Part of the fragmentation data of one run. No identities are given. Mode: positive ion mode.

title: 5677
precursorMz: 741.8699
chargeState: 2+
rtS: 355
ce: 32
mz_values: [120.081,129.102,240.138,588.228,601.821,607.301,615.816,616.317,624.825,675.349,675.857,689.354,689.847,698.362,698.852,710.873,711.370,732.873,733.364,733.856,741.876,872.484]
intensity_values: [50,65,10,15,15,12,31,18,10,20,16,10,12,39,28,23,20,34,47,30,999,12]

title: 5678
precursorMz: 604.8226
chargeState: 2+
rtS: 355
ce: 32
mz_values: [84.045,84.081,102.055,129.102,130.106,157.097,185.092,197.104,214.127,222.124,240.134,434.263,540.303,548.282,581.826,590.827,591.326,595.819,596.316,604.824,640.341,969.526]
intensity_values: [37,160,37,405,63,20,22,23,23,38,64,26,25,25,22,110,50,86,47,999,24,22]

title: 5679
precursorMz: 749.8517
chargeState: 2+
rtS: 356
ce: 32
mz_values: [129.102,695.834,697.340,701.838,704.834,705.339,706.335,710.839,711.322,716.848,717.334,719.842,720.334,725.847,726.333,731.846,732.337,734.851,735.337,740.851,741.338,749.856]
intensity_values: [43,13,13,11,17,10,13,37,19,18,19,43,23,53,39,19,14,96,50,98,67,999]

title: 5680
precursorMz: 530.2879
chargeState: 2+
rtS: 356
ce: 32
mz_values: [84.044,84.081,86.096,101.071,102.055,110.072,120.081,129.102,140.071,147.113,185.092,226.119,241.084,244.131,259.092,261.157,360.225,459.293,471.176,521.283,521.780,530.281]
intensity_values: [364,342,586,163,370,228,190,725,274,219,193,161,152,147,186,435,335,205,203,999,414,253]

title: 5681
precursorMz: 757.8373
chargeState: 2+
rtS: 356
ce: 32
mz_values: [110.072,120.081,129.102,240.137,371.205,372.189,705.310,714.323,724.819,727.323,733.335,733.829,734.323,739.826,740.314,742.340,742.832,743.315,748.348,748.835,749.321,757.833]
intensity_values: [160,59,312,76,84,70,58,59,92,69,134,211,104,127,58,178,282,107,141,449,229,999]

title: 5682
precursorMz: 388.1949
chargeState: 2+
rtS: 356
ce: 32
mz_values: [70.065,72.081,74.060,84.044,84.081,86.096,87.055,88.040,102.055,129.102,133.061,140.071,187.072,203.103,204.099,213.089,215.137,231.098,243.137,259.094,360.139,473.224]
intensity_values: [77,242,57,78,88,92,205,81,123,126,999,59,215,300,179,48,57,352,63,65,224,104]

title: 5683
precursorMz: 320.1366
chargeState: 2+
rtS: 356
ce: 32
mz_values: [84.043,84.081,86.097,177.060,232.576,242.607,252.102,254.589,260.197,289.118,289.613,290.046,296.092,298.124,298.625,308.055,311.132,311.630,320.137,336.050,354.059,482.155]
intensity_values: [134,123,477,47,132,60,52,51,52,134,108,123,51,938,264,118,176,57,999,72,86,103]

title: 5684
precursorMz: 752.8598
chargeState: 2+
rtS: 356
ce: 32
mz_values: [110.072,129.103,222.124,240.135,371.204,701.801,719.820,720.333,725.815,726.325,729.344,733.860,734.355,734.832,735.326,737.857,738.350,742.865,743.360,743.844,744.337,752.853]
intensity_values: [40,79,37,23,30,33,22,25,45,30,26,51,50,111,77,48,28,97,74,142,109,999]

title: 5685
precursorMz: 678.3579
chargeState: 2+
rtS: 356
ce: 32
mz_values: [120.081,129.102,139.087,157.097,167.082,185.093,197.104,214.126,222.125,240.134,314.134,590.827,591.328,604.824,605.322,655.855,664.361,664.862,665.364,669.355,669.852,678.359]
intensity_values: [279,300,22,26,22,31,26,27,44,56,21,37,25,86,58,22,187,127,38,61,50,999]

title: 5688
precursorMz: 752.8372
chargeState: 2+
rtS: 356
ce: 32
mz_values: [110.072,129.102,222.124,240.136,371.207,692.811,701.810,702.314,716.821,719.818,725.825,726.326,733.852,734.356,734.827,735.321,737.862,738.353,742.860,743.353,743.842,744.339]
intensity_values: [436,635,208,145,165,155,164,140,196,164,277,185,412,244,733,409,314,140,654,517,999,801]

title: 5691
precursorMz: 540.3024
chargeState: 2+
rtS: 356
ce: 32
mz_values: [84.044,84.081,86.097,110.072,115.086,129.102,139.086,157.098,198.123,222.125,240.136,391.714,434.261,483.758,517.300,517.796,526.302,526.804,531.297,531.795,540.301,840.471]
intensity_values: [66,216,144,80,27,448,31,31,29,40,74,28,31,31,123,71,73,35,202,85,999,31]

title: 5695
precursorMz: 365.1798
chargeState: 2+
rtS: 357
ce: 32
mz_values: [60.034,70.066,72.926,84.044,84.081,85.736,86.096,88.039,98.343,110.072,116.071,129.103,141.548,214.138,278.086,329.207,343.207,442.278]
intensity_values: [173,578,185,432,743,220,300,246,190,213,474,999,243,217,226,523,494,700]

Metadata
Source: Homo sapiens
Acquired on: Thermo Q Exactive HF-X Orbitrap
Birth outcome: Live birth
Material: seminal plasma
Clinical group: low semen quality
Sample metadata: seminal quality: LSQ; chromatography: Reversed phase; Acquity UPLC HSS T3 C18 (100 x 2.1mm, 1.8um)
Data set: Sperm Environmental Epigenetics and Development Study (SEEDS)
